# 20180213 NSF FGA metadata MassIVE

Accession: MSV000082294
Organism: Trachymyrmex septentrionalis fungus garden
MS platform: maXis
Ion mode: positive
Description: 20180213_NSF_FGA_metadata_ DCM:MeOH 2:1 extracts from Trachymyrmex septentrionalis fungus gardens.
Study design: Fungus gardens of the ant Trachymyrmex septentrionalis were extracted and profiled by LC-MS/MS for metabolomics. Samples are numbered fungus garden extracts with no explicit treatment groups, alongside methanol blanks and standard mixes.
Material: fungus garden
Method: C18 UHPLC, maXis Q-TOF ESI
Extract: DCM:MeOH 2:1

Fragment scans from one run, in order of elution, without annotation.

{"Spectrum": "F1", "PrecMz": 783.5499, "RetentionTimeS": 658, "mz": [120.9675, 123.0512, 123.1214, 149.1348, 157.0797, 184.0739, 293.2070, 294.2133, 424.3682, 437.3000, 699.4769, 715.4957, 715.5621, 716.5620, 717.5673, 725.0529, 741.5450, 758.2040, 758.8587, 780.5515, 781.5920, 783.5594], "I": [5, 5, 10, 6, 5, 5, 23, 11, 5, 5, 5, 6, 100, 45, 15, 5, 7, 6, 5, 5, 6, 5]}

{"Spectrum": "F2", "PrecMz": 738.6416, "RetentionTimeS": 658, "mz": [137.1352, 164.0079, 301.2137, 306.0936, 317.2153, 327.2658, 334.4151, 423.3019, 423.3611, 424.3639, 463.3455, 599.4958, 600.5090, 672.5350, 718.5899, 735.4479, 735.5627, 735.5930, 736.4803, 736.5253, 736.5911, 738.6343], "I": [5, 5, 5, 5, 10, 5, 5, 5, 100, 29, 5, 9, 5, 5, 5, 10, 11, 13, 6, 8, 16, 5]}

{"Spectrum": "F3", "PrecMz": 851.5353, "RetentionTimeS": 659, "mz": [217.1281, 236.1338, 293.2044, 294.2151, 342.2092, 353.2371, 389.2051, 715.4515, 715.5684, 716.5641, 717.5853, 718.5958, 734.5636, 741.5448, 785.4371, 809.0629, 813.5043, 847.6335, 848.0935, 848.6563, 849.6556, 851.5256], "I": [12, 14, 23, 16, 11, 14, 19, 13, 100, 76, 19, 14, 15, 12, 12, 16, 12, 14, 16, 21, 20, 22]}

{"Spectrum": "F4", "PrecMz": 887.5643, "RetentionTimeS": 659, "mz": [167.1425, 177.0919, 293.1485, 293.2150, 447.2638, 480.3299, 522.2368, 561.2725, 576.2678, 583.4645, 664.5475, 705.5048, 715.5635, 716.5597, 717.4234, 720.5862, 741.9747, 748.5364, 752.5687, 826.6277, 839.6071, 887.5727], "I": [24, 14, 14, 15, 15, 14, 12, 13, 13, 13, 13, 11, 27, 34, 13, 14, 13, 17, 15, 12, 12, 100]}

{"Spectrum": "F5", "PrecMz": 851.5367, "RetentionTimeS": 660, "mz": [137.1345, 156.9904, 246.0356, 293.2012, 421.0183, 431.3533, 445.3531, 547.0439, 567.4044, 715.5632, 716.5577, 717.5649, 718.5192, 719.5369, 741.5257, 762.5759, 762.9452, 781.5822, 785.4935, 785.5418, 847.6231, 851.5259], "I": [11, 13, 10, 13, 8, 10, 10, 12, 10, 100, 63, 24, 8, 11, 8, 8, 8, 9, 12, 8, 19, 18]}

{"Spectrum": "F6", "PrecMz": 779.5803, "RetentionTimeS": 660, "mz": [159.1153, 184.0756, 264.1629, 293.2029, 337.2231, 338.2129, 354.2482, 373.1372, 557.3778, 601.4009, 706.5193, 706.5909, 712.2744, 715.5654, 720.6019, 760.5752, 761.5917, 775.5820, 776.5917, 777.5350, 777.5851, 779.5753], "I": [15, 51, 20, 29, 46, 27, 15, 20, 19, 16, 15, 17, 17, 100, 21, 26, 15, 21, 24, 29, 44, 18]}

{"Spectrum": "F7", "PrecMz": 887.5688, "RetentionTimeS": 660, "mz": [201.0407, 315.0130, 391.2835, 403.0006, 461.2179, 548.2722, 575.2515, 593.2597, 606.2427, 677.2801, 695.5765, 715.5942, 716.5532, 717.5610, 720.3318, 720.5557, 749.6096, 759.1535, 770.5392, 870.6957, 884.6439, 887.5672], "I": [15, 11, 12, 9, 10, 12, 10, 12, 12, 10, 14, 22, 22, 13, 14, 15, 16, 13, 9, 15, 13, 100]}

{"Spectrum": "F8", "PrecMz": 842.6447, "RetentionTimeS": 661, "mz": [143.0746, 282.2779, 347.1538, 375.2713, 397.2216, 401.2688, 423.3541, 436.3277, 705.5697, 716.5790, 717.5853, 730.5116, 774.0501, 775.5248, 777.6014, 803.5465, 816.5450, 822.8854, 839.5903, 840.5679, 840.6285, 842.6448], "I": [9, 7, 7, 6, 8, 6, 7, 8, 7, 6, 7, 10, 7, 8, 7, 7, 6, 7, 12, 13, 8, 100]}

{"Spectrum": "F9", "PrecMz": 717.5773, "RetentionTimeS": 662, "mz": [293.2076, 294.2103, 295.2238, 296.2314, 445.3461, 446.3416, 463.3542, 715.5644, 717.5800], "I": [51, 8, 33, 4, 10, 8, 6, 63, 100]}

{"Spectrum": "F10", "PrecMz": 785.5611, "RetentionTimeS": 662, "mz": [121.1051, 185.9897, 195.0033, 195.1011, 289.1717, 293.2105, 295.2200, 415.3108, 423.3546, 445.3472, 446.3365, 715.5636, 716.5181, 716.5635, 717.5735, 717.9081, 718.5117, 718.5760, 719.5662, 720.5991, 759.1728, 783.5916], "I": [6, 8, 6, 5, 7, 11, 11, 5, 7, 10, 6, 59, 7, 27, 100, 7, 7, 51, 22, 11, 5, 7]}

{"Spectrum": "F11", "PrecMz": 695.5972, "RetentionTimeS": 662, "mz": [95.0877, 109.1029, 123.1185, 177.1668, 217.1636, 260.2061, 271.2501, 285.2199, 407.3608, 423.3629, 424.3681, 425.3777, 597.4882, 677.5804, 678.5778], "I": [5, 12, 4, 6, 7, 4, 4, 6, 6, 100, 28, 10, 4, 5, 5]}

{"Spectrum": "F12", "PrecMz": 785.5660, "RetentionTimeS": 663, "mz": [195.0099, 207.0576, 293.2109, 294.2068, 295.2265, 379.2062, 423.3578, 445.3329, 525.3854, 715.5651, 716.5706, 717.5826, 718.5807, 719.5588, 720.5588, 742.5717, 757.5478, 767.5436, 783.5674], "I": [5, 4, 16, 7, 14, 5, 5, 7, 4, 36, 29, 100, 60, 12, 4, 4, 5, 4, 5]}

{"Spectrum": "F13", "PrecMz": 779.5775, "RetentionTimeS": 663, "mz": [162.1374, 184.0748, 193.1203, 337.2127, 337.6727, 338.2205, 339.1995, 339.2382, 351.2288, 354.9760, 448.3396, 490.3504, 708.6033, 715.5536, 718.5932, 719.5849, 720.5489, 761.5995, 762.5731, 775.5957, 776.5612, 777.5815], "I": [7, 11, 7, 100, 6, 31, 7, 6, 6, 7, 6, 6, 9, 22, 8, 10, 8, 12, 7, 7, 10, 14]}

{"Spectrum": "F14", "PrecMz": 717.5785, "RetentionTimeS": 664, "mz": [293.2089, 294.2126, 295.2241, 296.2293, 423.3560, 445.3423, 446.3430, 463.3064, 463.3560, 715.5616, 717.5787], "I": [22, 2, 28, 3, 2, 18, 7, 2, 2, 23, 100]}

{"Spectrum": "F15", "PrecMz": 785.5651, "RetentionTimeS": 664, "mz": [184.0690, 190.1681, 205.1635, 243.2060, 293.2179, 295.2247, 296.2363, 301.2092, 317.2458, 335.2150, 345.1933, 363.2412, 463.3571, 714.4294, 715.5612, 716.5748, 717.5779, 718.0587, 718.5806, 719.5765, 763.0188, 763.5879], "I": [6, 6, 6, 6, 7, 16, 5, 7, 6, 6, 6, 6, 11, 5, 21, 11, 100, 7, 77, 18, 6, 6]}

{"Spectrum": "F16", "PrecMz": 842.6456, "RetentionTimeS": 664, "mz": [106.9556, 163.0728, 231.9245, 267.1726, 299.1174, 358.2409, 466.2240, 603.4861, 617.4357, 708.5933, 716.5760, 730.5063, 730.5449, 731.5155, 759.0567, 772.5471, 773.6147, 775.6055, 839.6023, 840.3531, 840.6105, 842.6501], "I": [7, 8, 8, 9, 6, 8, 6, 8, 6, 9, 6, 6, 9, 10, 6, 7, 7, 10, 6, 6, 16, 100]}

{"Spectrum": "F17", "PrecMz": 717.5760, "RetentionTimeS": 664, "mz": [120.9646, 215.1423, 293.2086, 294.2119, 295.2236, 296.2284, 299.2343, 419.3248, 423.3633, 445.3431, 446.3475, 447.3460, 461.2056, 463.3148, 463.3494, 464.3666, 620.4622, 715.5591, 717.5766], "I": [1, 2, 18, 3, 31, 5, 2, 3, 2, 15, 6, 1, 1, 4, 2, 2, 1, 21, 100]}

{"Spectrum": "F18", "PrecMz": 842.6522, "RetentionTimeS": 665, "mz": [142.9594, 215.0335, 245.1575, 273.1884, 298.2812, 421.3036, 717.5527, 721.4979, 730.5173, 730.5613, 732.5043, 732.6047, 750.4938, 756.5226, 757.5443, 775.5865, 777.5894, 816.2177, 839.6425, 839.6995, 840.6211, 842.6468], "I": [6, 5, 5, 5, 6, 6, 5, 5, 8, 9, 7, 6, 7, 5, 6, 7, 5, 5, 6, 5, 14, 100]}

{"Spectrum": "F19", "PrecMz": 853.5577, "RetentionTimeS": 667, "mz": [155.9951, 156.9939, 161.0201, 293.2191, 351.2196, 357.0792, 362.2359, 403.8942, 457.3569, 474.0385, 515.3755, 555.3734, 715.5621, 717.5788, 718.5814, 719.6097, 738.4898, 758.1733, 849.6413, 850.6312, 851.5306, 851.5922], "I": [16, 14, 16, 14, 23, 15, 15, 12, 11, 13, 12, 13, 13, 100, 33, 30, 12, 21, 20, 14, 41, 20]}

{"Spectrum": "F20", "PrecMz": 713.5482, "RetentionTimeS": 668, "mz": [125.0998, 163.0341, 163.1447, 175.1501, 217.1572, 231.1710, 266.3222, 291.1967, 293.2084, 294.2124, 295.2268, 302.1948, 331.0751, 406.3585, 424.3573, 445.3386, 446.3540, 500.4374, 513.0661, 711.4337, 711.5221, 713.5493], "I": [11, 6, 8, 7, 7, 11, 13, 13, 100, 30, 30, 6, 9, 7, 7, 26, 11, 6, 7, 8, 12, 70]}

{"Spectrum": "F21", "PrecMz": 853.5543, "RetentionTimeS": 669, "mz": [153.0482, 158.9639, 173.0987, 283.1320, 317.2093, 445.3455, 651.3614, 664.4944, 687.4069, 715.3982, 715.4592, 717.5011, 717.5711, 718.5737, 719.5789, 719.6924, 721.5642, 739.5296, 784.4971, 834.7704, 851.4211, 851.5227], "I": [18, 15, 14, 14, 15, 13, 11, 13, 13, 12, 13, 19, 100, 27, 42, 13, 11, 11, 18, 11, 12, 32]}

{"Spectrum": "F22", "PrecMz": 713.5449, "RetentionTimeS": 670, "mz": [188.1465, 245.2238, 277.1420, 293.2083, 294.2051, 295.2289, 307.1979, 309.2037, 311.2603, 363.1336, 397.9783, 423.2282, 438.3508, 440.3596, 445.3452, 446.3447, 459.3186, 473.1284, 598.4697, 619.4973, 699.5916, 713.5471], "I": [7, 6, 6, 100, 17, 16, 7, 11, 7, 6, 7, 7, 13, 7, 34, 7, 8, 9, 6, 7, 7, 46]}

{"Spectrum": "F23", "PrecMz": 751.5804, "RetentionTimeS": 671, "mz": [168.8122, 195.0982, 278.1414, 338.2343, 348.1932, 351.2207, 355.2212, 413.2081, 476.3220, 493.2368, 493.3354, 494.3162, 561.9378, 575.4487, 617.5142, 635.4528, 636.4301, 713.7470, 714.5649, 747.5675, 748.5783, 749.5644], "I": [10, 8, 12, 11, 10, 8, 12, 8, 7, 12, 26, 7, 10, 8, 19, 18, 9, 12, 9, 34, 38, 100]}

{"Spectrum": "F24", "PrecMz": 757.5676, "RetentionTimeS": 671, "mz": [161.0958, 189.1723, 207.0940, 256.1491, 321.2353, 347.1908, 348.3031, 351.2112, 425.3388, 460.3174, 550.3569, 675.5604, 713.5240, 714.5475, 715.5624, 716.5764, 717.5831, 719.5463, 741.5880, 755.3695, 755.5690, 757.5738], "I": [25, 28, 23, 24, 28, 28, 23, 42, 25, 24, 25, 26, 39, 27, 72, 23, 100, 24, 49, 24, 46, 40]}

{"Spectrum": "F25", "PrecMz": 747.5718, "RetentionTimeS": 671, "mz": [109.0986, 247.1685, 292.9426, 307.1911, 323.2226, 331.1789, 335.1851, 461.3647, 489.2887, 493.3260, 521.3029, 633.4327, 634.4387, 635.4525, 725.5255, 729.1526, 743.5513, 744.5281, 745.1671, 745.4764, 745.5523, 747.5709], "I": [6, 8, 5, 4, 5, 5, 6, 5, 7, 14, 6, 16, 11, 18, 4, 4, 4, 4, 4, 5, 42, 100]}

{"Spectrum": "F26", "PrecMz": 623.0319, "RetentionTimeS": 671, "mz": [245.9371, 248.9034, 250.9185, 267.9369, 274.9246, 327.9559, 331.9520, 332.9997, 333.9538, 373.9583, 375.3194, 393.9744, 413.9850, 434.0012, 455.9846, 475.9944, 477.9794, 540.0116, 541.0001, 558.0132, 559.0313, 623.0314], "I": [17, 13, 15, 28, 16, 12, 27, 13, 15, 23, 14, 25, 13, 13, 21, 43, 18, 100, 16, 42, 12, 83]}

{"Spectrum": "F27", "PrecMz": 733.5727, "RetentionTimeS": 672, "mz": [115.9634, 135.1441, 191.0155, 191.1449, 237.0134, 280.1521, 317.2241, 325.2007, 326.0915, 333.1628, 421.3152, 463.2200, 647.3418, 662.4999, 665.5188, 666.5207, 669.4909, 715.5352, 717.5876, 731.5485, 731.6459, 733.5731], "I": [11, 13, 10, 14, 13, 12, 14, 11, 13, 11, 10, 14, 14, 11, 29, 16, 15, 11, 27, 83, 16, 100]}

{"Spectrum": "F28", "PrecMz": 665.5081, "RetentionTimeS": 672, "mz": [120.9669, 136.0637, 151.1459, 195.1024, 225.1082, 227.1277, 228.1219, 282.3157, 353.1554, 371.2439, 403.3191, 437.3513, 567.4662, 619.4601, 622.0463, 624.0250, 662.4557, 662.5574, 662.6807, 663.2629, 663.4918, 665.5159], "I": [18, 17, 17, 22, 26, 100, 15, 15, 16, 12, 12, 17, 11, 11, 14, 12, 15, 13, 16, 18, 16, 64]}

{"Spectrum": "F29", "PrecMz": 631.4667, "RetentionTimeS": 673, "mz": [124.1111, 167.9975, 217.1194, 222.1129, 224.1085, 225.0830, 225.1094, 233.0732, 243.0786, 266.1965, 319.0188, 376.3150, 377.3237, 545.4246, 603.3266, 628.6187, 629.4918, 631.4698], "I": [12, 9, 7, 10, 13, 14, 100, 38, 10, 16, 15, 7, 9, 8, 8, 11, 14, 56]}

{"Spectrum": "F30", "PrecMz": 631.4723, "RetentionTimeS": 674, "mz": [119.9555, 138.1257, 151.0783, 156.1414, 185.9975, 197.0831, 223.0711, 225.1120, 225.9514, 226.1190, 227.1142, 233.0735, 246.2332, 489.3606, 561.2746, 585.5314, 587.9991, 592.9799, 613.6384, 629.3214, 629.4833, 631.4672], "I": [20, 11, 8, 16, 13, 9, 9, 65, 6, 20, 15, 13, 10, 7, 8, 16, 13, 9, 5, 10, 21, 100]}

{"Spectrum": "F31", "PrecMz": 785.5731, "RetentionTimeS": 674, "mz": [135.1129, 168.9404, 173.1374, 184.0843, 203.1819, 239.1078, 240.9612, 279.1343, 286.1799, 295.2274, 311.2749, 421.3697, 445.3564, 462.3445, 619.4932, 717.5760, 718.5747, 719.6017, 720.5777, 721.5878, 767.6503, 785.5691], "I": [15, 13, 13, 18, 14, 13, 15, 14, 16, 19, 18, 25, 37, 13, 13, 100, 54, 39, 16, 16, 13, 33]}

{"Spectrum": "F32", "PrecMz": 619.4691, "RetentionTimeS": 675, "mz": [149.9478, 165.0193, 211.0931, 212.0938, 225.9927, 288.9291, 291.9251, 355.0746, 371.9153, 391.9662, 393.9696, 396.9612, 413.9817, 415.9712, 455.9941, 477.9945, 507.9658, 540.0080, 541.0354, 602.0173, 617.4547, 619.4698], "I": [12, 15, 83, 13, 12, 20, 14, 20, 19, 14, 35, 15, 17, 21, 13, 39, 14, 86, 13, 16, 14, 100]}

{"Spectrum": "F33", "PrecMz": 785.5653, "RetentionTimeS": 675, "mz": [184.0775, 228.1098, 325.2279, 333.1950, 345.1974, 351.6940, 377.1943, 393.3053, 489.4649, 716.6217, 717.5089, 717.5774, 718.5679, 719.5878, 719.8893, 721.5975, 739.4359, 739.5909, 743.5560, 748.5693, 781.5484, 783.6467], "I": [24, 17, 18, 12, 12, 13, 13, 14, 15, 14, 16, 100, 57, 48, 16, 13, 18, 15, 15, 17, 15, 13]}

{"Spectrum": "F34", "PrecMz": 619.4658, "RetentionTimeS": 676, "mz": [142.9480, 168.0802, 185.0111, 211.0933, 212.0919, 312.0158, 319.1885, 331.9465, 332.9397, 359.0417, 393.9781, 395.9685, 416.0522, 431.2333, 456.9690, 457.9906, 475.9882, 477.9904, 478.9977, 539.9995, 555.0456, 619.4661], "I": [9, 9, 9, 100, 20, 9, 9, 11, 10, 11, 14, 10, 11, 9, 10, 14, 14, 30, 9, 41, 9, 67]}

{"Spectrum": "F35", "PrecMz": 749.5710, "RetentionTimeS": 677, "mz": [323.2150, 346.1572, 414.2126, 437.3300, 438.3346, 468.3567, 475.3224, 493.3305, 495.3415, 500.3961, 523.4116, 557.4977, 679.5281, 679.7125, 682.5478, 726.8267, 733.5713, 734.5778, 745.5654, 746.5865, 747.5785, 749.5780], "I": [25, 17, 17, 18, 15, 17, 17, 37, 39, 29, 14, 15, 19, 15, 19, 17, 31, 18, 23, 45, 51, 100]}

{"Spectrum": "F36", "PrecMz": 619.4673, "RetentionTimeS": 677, "mz": [131.9591, 207.9672, 210.9231, 211.0977, 252.1288, 270.0332, 289.9407, 292.9348, 331.9594, 351.9535, 372.1898, 372.8661, 393.9704, 455.9932, 477.9933, 518.0060, 539.0045, 540.0046, 558.0085, 617.4091, 617.5330, 619.4756], "I": [13, 13, 11, 32, 14, 15, 17, 11, 18, 27, 12, 12, 16, 16, 47, 11, 12, 100, 21, 15, 19, 62]}

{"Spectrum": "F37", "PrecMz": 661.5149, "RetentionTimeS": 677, "mz": [145.1000, 155.1040, 191.0251, 211.0903, 214.0780, 253.1416, 254.1423, 353.8811, 373.0703, 376.3215, 421.2570, 429.1112, 559.5442, 591.4936, 613.5479, 619.4750, 620.4771, 621.4728, 642.4186, 658.6234, 659.5050, 661.5147], "I": [9, 10, 10, 16, 10, 94, 8, 5, 6, 6, 8, 7, 5, 6, 5, 28, 16, 5, 9, 5, 6, 100]}

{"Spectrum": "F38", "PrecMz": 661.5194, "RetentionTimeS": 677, "mz": [115.9669, 136.0618, 163.1523, 227.1293, 245.1144, 251.1322, 253.1426, 254.1448, 287.1762, 307.1332, 369.3162, 409.3748, 502.5006, 541.5067, 575.5200, 592.9866, 593.5140, 607.3271, 619.4545, 620.4642, 659.2632, 661.5156], "I": [4, 5, 4, 3, 3, 6, 58, 17, 4, 6, 4, 3, 3, 3, 4, 3, 3, 4, 4, 3, 4, 100]}

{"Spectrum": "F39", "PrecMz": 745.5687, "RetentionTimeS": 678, "mz": [121.0679, 135.1234, 153.0940, 195.0022, 238.9668, 243.1582, 245.1093, 307.1813, 309.2045, 319.2343, 405.2837, 409.3188, 424.3663, 521.3173, 729.5753, 730.5892, 742.4866, 742.5815, 743.5203, 743.6006, 743.6600, 745.5687], "I": [11, 10, 12, 13, 11, 9, 10, 10, 11, 17, 10, 9, 12, 12, 9, 11, 9, 9, 25, 100, 12, 51]}

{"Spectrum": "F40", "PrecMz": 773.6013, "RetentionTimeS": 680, "mz": [184.0785, 187.1427, 293.2271, 319.2285, 321.2388, 335.2242, 336.2397, 337.2423, 338.2552, 361.2636, 365.2282, 367.2010, 445.3284, 683.6219, 708.3708, 715.5660, 731.5569, 733.5698, 769.6889, 771.5847, 771.6387, 773.6031], "I": [21, 17, 27, 22, 23, 35, 18, 32, 17, 21, 27, 18, 18, 19, 26, 32, 24, 22, 20, 24, 43, 100]}

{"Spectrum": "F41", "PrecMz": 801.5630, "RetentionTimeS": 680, "mz": [149.1337, 175.0380, 211.1523, 225.0927, 247.1083, 267.2408, 293.2033, 301.2264, 621.4729, 715.5633, 716.5612, 717.5402, 717.5968, 731.5674, 733.5715, 734.5626, 735.4535, 736.5388, 741.6109, 757.5560, 799.5297, 801.5704], "I": [34, 22, 17, 22, 17, 16, 26, 17, 18, 49, 26, 17, 21, 34, 100, 26, 18, 23, 16, 45, 24, 22]}

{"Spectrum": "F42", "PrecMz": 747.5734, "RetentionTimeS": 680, "mz": [195.0035, 241.1503, 307.1884, 309.2048, 311.2233, 321.2461, 322.2478, 329.1555, 446.3316, 489.2980, 636.4683, 637.4561, 728.8145, 729.5789, 733.5677, 743.5819, 744.4702, 744.5143, 744.5968, 744.8254, 745.5004, 745.5682], "I": [18, 18, 94, 49, 38, 20, 23, 19, 24, 20, 18, 24, 19, 19, 20, 77, 17, 31, 29, 36, 37, 100]}

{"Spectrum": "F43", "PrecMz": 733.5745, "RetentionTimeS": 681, "mz": [109.1025, 154.0570, 228.1442, 293.2112, 294.2136, 297.1652, 307.2258, 447.3568, 461.3397, 461.3851, 475.3145, 521.1380, 603.0383, 667.3192, 689.4616, 701.5626, 702.5513, 715.4922, 715.5630, 716.5662, 731.5488, 733.5747], "I": [7, 5, 6, 100, 18, 6, 7, 6, 24, 7, 10, 6, 5, 6, 5, 6, 5, 7, 41, 23, 20, 27]}

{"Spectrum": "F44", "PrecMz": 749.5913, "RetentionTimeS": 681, "mz": [121.0977, 166.0619, 188.1486, 191.0361, 245.1412, 246.9178, 249.1490, 308.1933, 309.2114, 310.1914, 311.2167, 313.2180, 323.0028, 324.2430, 445.2743, 636.4536, 648.5823, 725.5051, 745.6388, 746.5861, 747.5801, 749.5971], "I": [11, 12, 14, 19, 12, 16, 12, 13, 20, 15, 33, 12, 16, 13, 15, 13, 13, 23, 12, 23, 69, 100]}

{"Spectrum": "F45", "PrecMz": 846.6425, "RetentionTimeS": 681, "mz": [136.9836, 148.9416, 217.1908, 233.1526, 255.1769, 285.1431, 344.2299, 622.3785, 643.3402, 720.5958, 731.5180, 764.8303, 775.6371, 776.5195, 777.6382, 818.2442, 843.5435, 844.0771, 844.5649, 844.6392, 844.7914, 846.6305], "I": [13, 10, 15, 14, 15, 10, 15, 11, 10, 10, 11, 16, 11, 16, 11, 19, 24, 18, 19, 11, 14, 100]}

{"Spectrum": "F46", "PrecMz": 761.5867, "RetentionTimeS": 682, "mz": [164.0093, 297.2161, 346.2328, 351.2183, 353.2247, 423.3701, 435.3369, 463.1200, 621.4882, 690.5189, 690.6126, 691.5127, 691.6143, 711.4797, 743.6083, 744.6070, 757.0120, 758.1938, 758.5611, 758.8694, 759.6016, 761.5876], "I": [24, 10, 9, 17, 9, 20, 9, 9, 17, 11, 20, 17, 10, 10, 9, 10, 10, 20, 15, 9, 52, 100]}

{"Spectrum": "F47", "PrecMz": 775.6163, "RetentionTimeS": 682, "mz": [133.9346, 243.0409, 267.1207, 321.2415, 335.2111, 336.2289, 337.2474, 357.2189, 377.2031, 478.3842, 631.4794, 707.1676, 711.1011, 712.5811, 731.5490, 734.5863, 771.5852, 772.5753, 773.0035, 773.5829, 773.6326, 775.6088], "I": [17, 16, 17, 14, 34, 15, 17, 18, 14, 14, 17, 14, 15, 15, 15, 17, 17, 26, 21, 74, 24, 100]}

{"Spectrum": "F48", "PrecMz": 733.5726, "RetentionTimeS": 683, "mz": [293.1678, 293.2079, 294.2133, 307.2271, 308.2236, 461.3352, 475.3234, 476.3304, 484.3722, 595.4731, 701.5516, 715.5629, 716.5681, 717.5613, 729.5808, 730.5753, 731.5610, 733.5740], "I": [6, 100, 17, 5, 4, 5, 11, 5, 4, 6, 6, 37, 19, 8, 6, 6, 28, 24]}

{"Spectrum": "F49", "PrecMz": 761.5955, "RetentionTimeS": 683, "mz": [139.1220, 196.1701, 351.2250, 352.2193, 353.2285, 355.2521, 423.3621, 424.3748, 503.2138, 622.4786, 632.4577, 715.5637, 719.5731, 744.4841, 744.5914, 744.6532, 758.1790, 758.5050, 758.5946, 758.8575, 759.5879, 761.6021], "I": [14, 13, 14, 24, 35, 15, 27, 14, 18, 17, 12, 12, 13, 18, 12, 14, 21, 13, 14, 13, 46, 100]}

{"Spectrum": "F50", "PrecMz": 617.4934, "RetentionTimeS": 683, "mz": [131.0891, 197.0218, 209.1167, 213.1049, 238.2198, 265.0241, 274.0902, 346.1052, 362.1831, 461.3621, 475.0421, 483.3387, 531.9705, 547.4923, 548.0107, 553.2715, 582.8659, 613.5978, 615.5109, 617.4988], "I": [17, 9, 100, 9, 10, 13, 14, 16, 16, 8, 8, 13, 11, 14, 9, 8, 21, 6, 17, 86]}

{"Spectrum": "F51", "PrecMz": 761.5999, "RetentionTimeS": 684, "mz": [232.1006, 319.2221, 320.2241, 337.2306, 351.2118, 353.2333, 387.1763, 423.3636, 442.2577, 461.0581, 461.3200, 639.4941, 648.4863, 701.5445, 740.5023, 743.6009, 758.5197, 758.5797, 758.8552, 759.3525, 759.5883, 761.6001], "I": [13, 14, 14, 16, 14, 51, 13, 21, 17, 13, 15, 13, 13, 13, 13, 19, 14, 21, 19, 15, 54, 100]}

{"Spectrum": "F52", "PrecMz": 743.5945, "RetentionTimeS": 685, "mz": [135.0842, 299.1707, 307.1898, 319.2239, 319.2698, 320.2286, 321.2427, 322.2481, 331.1827, 331.2173, 423.3198, 445.3470, 446.3430, 461.3322, 631.5843, 678.5884, 740.4280, 740.5933, 741.4228, 741.4626, 741.5790, 743.5920], "I": [4, 3, 8, 51, 6, 13, 32, 7, 7, 4, 3, 16, 7, 6, 4, 7, 4, 7, 5, 5, 70, 100]}

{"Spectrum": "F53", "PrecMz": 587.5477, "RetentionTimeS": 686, "mz": [133.1032, 167.9918, 171.0828, 184.8855, 276.0750, 291.1604, 343.2094, 371.2526, 402.9876, 489.3004, 521.9429, 551.3223, 558.0415, 559.0134, 584.5455, 587.5411], "I": [13, 15, 16, 10, 13, 10, 8, 9, 6, 11, 13, 7, 14, 5, 8, 100]}

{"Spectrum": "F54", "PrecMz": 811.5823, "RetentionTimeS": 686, "mz": [145.1136, 157.0694, 167.9918, 201.1604, 272.0763, 321.2450, 367.2774, 440.9984, 441.3004, 673.5711, 678.5883, 739.5865, 741.5262, 741.5875, 742.5684, 743.5959, 744.5674, 744.6119, 745.5845, 746.5894, 746.6294, 747.5940], "I": [15, 18, 18, 16, 15, 21, 20, 17, 16, 16, 32, 15, 17, 36, 17, 100, 42, 35, 21, 14, 16, 21]}

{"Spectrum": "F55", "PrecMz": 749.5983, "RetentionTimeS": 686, "mz": [117.9610, 259.1901, 285.2011, 293.2153, 311.2237, 341.1903, 415.8856, 494.3543, 573.4879, 637.4781, 678.5951, 679.5994, 680.5513, 680.6087, 685.0331, 701.5900, 715.5504, 745.5709, 747.4592, 747.5818, 747.7941, 749.5972], "I": [16, 17, 15, 23, 32, 16, 20, 16, 14, 14, 91, 57, 23, 24, 18, 23, 17, 17, 16, 67, 15, 100]}

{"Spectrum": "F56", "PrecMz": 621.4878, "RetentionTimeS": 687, "mz": [204.9796, 269.9389, 270.0092, 287.9563, 289.9520, 329.9779, 351.9494, 352.9441, 393.9750, 413.9767, 416.9694, 455.9763, 476.0107, 477.9905, 540.0120, 558.0093, 589.4562, 589.5679, 590.4661, 619.3793, 619.4716, 621.4828], "I": [14, 14, 14, 14, 28, 14, 17, 24, 41, 14, 13, 16, 20, 35, 91, 26, 100, 14, 33, 14, 19, 37]}

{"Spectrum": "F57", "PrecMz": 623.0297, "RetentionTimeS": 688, "mz": [184.9677, 233.9742, 289.9583, 290.0061, 355.0170, 373.9668, 393.9794, 455.9778, 456.9821, 457.9777, 459.0017, 475.9904, 477.9857, 496.0363, 540.0027, 558.0150, 589.4528, 590.4641, 602.0146, 621.3915, 621.4904, 623.0354], "I": [12, 10, 13, 14, 10, 14, 15, 18, 11, 21, 18, 21, 24, 11, 72, 32, 36, 18, 10, 10, 37, 100]}

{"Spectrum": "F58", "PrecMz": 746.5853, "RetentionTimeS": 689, "mz": [176.0677, 245.1533, 287.1651, 307.1871, 311.2213, 321.2410, 327.2831, 426.3297, 447.3665, 477.2857, 491.3461, 527.3724, 651.5174, 678.5986, 679.5963, 680.6146, 701.5746, 742.5991, 743.5345, 743.5944, 744.5076, 744.5947], "I": [9, 8, 9, 7, 8, 23, 8, 8, 8, 6, 6, 6, 8, 100, 35, 17, 7, 14, 13, 64, 18, 15]}

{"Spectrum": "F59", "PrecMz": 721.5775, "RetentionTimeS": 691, "mz": [129.9871, 169.1581, 208.0936, 227.1842, 275.2233, 293.2024, 294.2121, 330.2531, 447.3334, 468.2595, 496.2789, 515.7531, 554.4175, 587.3107, 587.4723, 604.4916, 717.5840, 718.5853, 719.5291, 719.5846, 719.6257, 721.5765], "I": [3, 3, 3, 3, 3, 9, 5, 4, 3, 4, 3, 3, 3, 3, 3, 3, 9, 10, 4, 11, 5, 100]}

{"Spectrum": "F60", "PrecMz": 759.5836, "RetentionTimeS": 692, "mz": [164.0116, 199.1524, 211.0754, 319.2237, 321.2368, 407.3709, 471.2068, 475.3017, 599.4973, 621.4753, 649.4465, 717.5758, 718.5580, 719.4556, 731.5187, 741.5873, 743.5966, 744.5960, 756.4965, 756.5563, 757.5681, 759.5879], "I": [27, 35, 33, 100, 35, 27, 29, 27, 25, 25, 36, 50, 44, 36, 29, 41, 39, 31, 51, 39, 86, 88]}

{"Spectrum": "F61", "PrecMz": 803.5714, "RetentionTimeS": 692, "mz": [163.1081, 293.2039, 295.2253, 418.2462, 485.4031, 504.2481, 619.4843, 717.5792, 718.5784, 719.5976, 731.6039, 733.2158, 735.5881, 737.5900, 742.5540, 743.0295, 747.6729, 759.5510, 759.5845, 771.5562, 800.8497, 803.5651], "I": [21, 28, 42, 18, 30, 21, 35, 100, 72, 25, 20, 18, 53, 28, 16, 17, 18, 21, 17, 26, 23, 36]}

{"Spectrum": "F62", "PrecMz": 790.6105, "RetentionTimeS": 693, "mz": [137.1350, 184.0795, 198.9720, 244.2138, 362.3802, 363.2696, 420.2663, 449.2533, 515.4953, 609.0747, 719.5010, 722.6237, 722.7263, 723.6149, 724.6243, 743.5380, 744.5497, 772.6005, 772.6339, 788.5920, 788.6177, 790.6072], "I": [5, 7, 9, 7, 7, 6, 10, 6, 8, 6, 6, 100, 7, 21, 10, 22, 12, 6, 7, 7, 8, 13]}

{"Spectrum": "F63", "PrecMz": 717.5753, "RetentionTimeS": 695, "mz": [147.0776, 176.1716, 221.0961, 293.2098, 294.2135, 295.2094, 298.2475, 311.2051, 343.9521, 488.3361, 509.9694, 599.5146, 638.0027, 676.5385, 677.0706, 684.0810, 715.0156, 715.4274, 715.5645, 715.6329, 715.7757, 717.5792], "I": [4, 6, 5, 65, 8, 6, 6, 4, 5, 5, 4, 5, 4, 7, 5, 4, 4, 4, 23, 6, 5, 100]}
